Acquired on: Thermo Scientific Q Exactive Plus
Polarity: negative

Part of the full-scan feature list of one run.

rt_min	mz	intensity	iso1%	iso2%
12.30	480.241	9.0e4	-	-
12.30	461.254	8.1e4	-	-
12.32	427.262	8.6e5	25	30
12.32	467.301	6.8e5	25	-
12.32	509.312	5.0e5	41	31
12.32	109.324	4.2e5	-	-
12.32	539.359	4.0e5	-	-
12.32	529.284	4.0e5	-	-
12.32	827.664	3.7e5	-	-
12.32	821.579	3.5e5	41	-
12.32	491.301	3.5e5	-	-
12.32	521.348	3.3e5	-	-
12.32	515.270	3.1e5	-	-
12.32	571.294	2.9e5	35	-
12.32	537.343	2.9e5	26	-
12.32	187.942	2.9e5	-	-
12.32	97.439	2.6e5	-	-
12.32	269.176	2.5e5	-	-
12.32	421.260	2.4e5	-	-
12.32	883.552	2.1e5	85	-
12.32	507.297	2.1e5	24	103
12.32	436.993	2.1e5	-	-
12.32	578.218	1.9e5	36	-
12.32	447.275	1.7e5	-	-
12.32	513.344	1.6e5	-	-
12.32	409.296	1.3e5	-	-
12.32	492.213	1.1e5	-	-
12.32	484.299	1.1e5	-	-
12.32	489.285	9.3e4	-	-
12.32	537.325	8.6e4	-	-
12.32	565.374	8.1e4	-	-
12.32	229.937	7.8e4	-	-
12.32	443.302	7.6e4	-	-
12.32	555.335	7.6e4	-	-
12.32	405.228	7.6e4	-	-
12.33	841.668	8.2e5	48	-
12.33	385.307	7.4e5	18	-
12.33	537.216	5.3e5	31	25
12.33	423.275	4.4e5	36	-
12.33	727.187	4.1e5	-	-
